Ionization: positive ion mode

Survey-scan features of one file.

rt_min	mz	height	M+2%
16.60	401.948	3.5e1	-
16.61	147.941	2.9e1	-
16.62	628.569	8.1e1	-
16.62	505.430	2.6e1	-
16.62	103.957	2.5e1	-
16.62	619.601	9.9e1	-
16.62	672.631	7.0e1	-
16.62	629.593	6.1e1	-
16.62	666.796	4.1e1	-
16.62	575.409	3.4e1	-
16.63	774.785	2.6e1	-
16.64	514.539	4.7e1	-
16.65	581.642	5.0e1	-
16.65	481.268	3.5e1	-
16.66	522.508	9.0e1	-
16.66	631.594	8.4e1	-
16.66	675.657	5.9e1	-
16.66	523.529	4.2e1	-
16.66	544.533	3.6e1	-
16.66	527.563	3.5e1	-
16.66	102.097	3.1e1	-
16.66	870.766	2.2e1	-
16.67	677.692	4.4e1	-
16.67	581.568	9.0e1	-
16.67	612.507	2.8e1	-
16.68	144.989	9.7e1	-
16.68	371.311	5.0e1	-
16.69	621.607	1.0e2	-
16.69	684.638	5.6e1	-
16.69	732.719	4.6e1	-
16.70	707.697	2.8e1	-
16.71	666.663	7.4e1	-
16.71	766.730	2.4e1	-
16.72	512.514	8.1e1	-
16.72	639.645	6.6e1	-
16.73	510.503	9.3e1	-
16.73	565.545	8.5e1	-
16.73	498.910	6.4e1	-
16.73	670.612	6.2e1	-
16.73	519.447	3.3e1	-
16.73	102.090	3.2e1	-
16.73	702.674	7.4e1	-
16.73	720.761	4.3e1	-
16.73	492.444	3.9e1	-
16.73	111.020	3.7e1	-
16.73	605.916	3.2e1	-
16.74	574.531	9.9e1	-
16.74	563.527	7.0e1	-
16.74	136.031	1.8e1	-
16.75	642.591	8.8e1	-
16.75	509.486	4.2e1	-
16.76	534.505	1.0e2	-
16.76	513.541	2.7e1	-
16.77	688.678	9.4e1	-
16.77	355.276	3.7e1	-
16.77	673.860	3.2e1	-
16.78	658.632	1.0e2	-
16.78	629.584	6.7e1	-
16.78	572.524	5.8e1	-
16.78	102.086	3.7e1	-
16.78	526.527	8.4e1	-
16.78	666.652	7.5e1	-
16.79	690.699	9.6e1	-
16.79	659.617	6.4e1	-
16.79	521.479	4.5e1	-
16.79	401.947	3.6e1	-
16.79	729.698	3.6e1	-
16.79	584.501	3.1e1	-
16.80	563.548	7.4e1	-
16.80	530.456	3.4e1	-
16.80	149.938	2.4e1	-
16.81	706.699	7.9e1	-
16.81	538.179	7.1e1	-
16.81	468.445	2.9e1	-
16.81	146.999	2.5e1	-
16.83	537.181	9.4e1	-
16.83	665.527	2.6e1	-
16.84	514.545	4.0e1	-
16.84	708.765	3.6e1	-
16.84	579.570	1.0e2	-
16.84	628.587	9.6e1	-
16.84	551.522	7.9e1	-
16.84	512.509	7.4e1	-
16.84	661.644	7.3e1	-
16.84	735.735	2.2e1	-
16.85	565.555	9.2e1	-
16.85	362.935	7.6e1	-
16.85	525.504	5.1e1	-
16.85	500.544	3.4e1	-
16.85	392.300	2.5e1	-
16.86	563.532	8.4e1	-
16.86	558.507	5.8e1	-
16.86	726.676	3.5e1	-
16.86	721.755	3.2e1	-
16.87	265.966	8.6e1	-
16.88	560.526	1.0e2	-
16.88	690.678	8.6e1	-
16.88	680.697	7.3e1	-
16.89	551.536	7.8e1	-
16.89	561.513	6.5e1	-
16.89	637.743	2.7e1	-
16.89	906.802	2.5e1	-
16.89	103.959	2.4e1	-
16.89	748.810	1.9e1	-
16.90	510.512	9.1e1	-
16.90	692.677	7.6e1	-
16.90	498.912	7.3e1	-
16.90	762.761	2.8e1	-
16.91	631.588	8.2e1	-
16.91	549.517	6.5e1	-
16.91	539.498	4.7e1	-
16.91	685.648	3.4e1	-
16.92	526.526	1.0e2	-
16.92	144.987	9.0e1	-
16.92	656.609	8.6e1	-
16.92	406.339	7.8e1	-
16.93	623.620	1.0e2	-
16.93	563.535	7.9e1	-
16.93	464.416	2.8e1	-
16.94	607.613	9.9e1	-
16.95	637.624	8.3e1	-
16.95	661.620	7.6e1	-
16.95	694.696	7.3e1	-
16.95	667.675	4.9e1	-
16.95	666.865	2.6e1	-
16.95	686.660	8.6e1	-
16.95	496.485	7.2e1	-
16.95	547.495	5.9e1	-
16.95	511.495	4.9e1	-
16.95	870.781	2.4e1	-
16.96	626.635	7.4e1	-
16.96	600.544	7.3e1	-
16.96	655.631	5.7e1	-
16.96	391.291	4.0e1	-
16.97	581.591	9.7e1	-
16.97	635.628	9.0e1	-
16.97	567.573	7.7e1	-
16.97	708.701	4.9e1	-
16.97	730.721	4.3e1	-
16.98	144.985	8.6e1	-
16.98	527.563	2.4e1	-
16.99	658.627	8.8e1	-
17.00	758.722	4.2e1	-
17.00	802.749	3.1e1	-
17.00	634.868	5.6e1	-
17.00	408.325	5.1e1	-
17.03	510.506	9.6e1	-
17.03	642.599	9.3e1	-
17.03	629.579	6.5e1	-
17.04	699.653	3.8e1	-
17.05	615.557	7.7e1	-
17.05	393.310	7.4e1	-
17.06	583.589	9.7e1	-
17.06	663.658	9.3e1	-
17.06	729.676	4.2e1	-
17.06	870.771	2.9e1	-
17.06	508.493	9.9e1	-
17.06	684.643	8.0e1	-
17.07	478.436	3.8e1	-
17.08	601.554	8.6e1	-
17.08	469.934	6.7e1	-
17.08	521.478	5.8e1	-
17.09	103.963	2.8e1	-
17.10	704.694	9.6e1	-
17.10	700.681	8.9e1	-
17.10	518.470	5.8e1	-
17.10	525.503	5.4e1	-
17.11	744.754	6.2e1	-
17.11	566.897	1.0e2	-
17.11	665.664	8.4e1	-
17.11	689.653	8.0e1	-
17.11	482.466	5.1e1	-
17.11	717.702	5.0e1	-
17.11	762.749	4.6e1	-
17.11	893.487	4.5e1	-
17.12	643.585	8.6e1	-
17.12	710.514	5.8e1	-
17.12	146.981	4.7e1	-
17.12	776.838	2.2e1	-
17.13	720.731	6.8e1	-
17.14	520.495	9.2e1	-
17.14	547.504	7.1e1	-
17.14	570.484	4.9e1	-
17.15	777.535	8.1e1	-
17.16	573.508	7.5e1	-
17.16	494.473	6.0e1	-
17.17	802.797	7.4e1	-
17.17	661.635	8.6e1	-
17.17	544.462	5.5e1	-
17.17	530.831	3.6e1	-
17.17	1083.754	2.7e1	-
17.18	641.590	7.0e1	-
17.18	511.502	6.1e1	-
17.18	129.993	5.8e1	-
17.18	1300.287	2.1e1	-
17.20	668.634	8.3e1	-
17.20	694.717	7.3e1	-
17.20	484.489	6.6e1	-
17.20	480.454	4.7e1	-
17.21	681.696	5.9e1	-
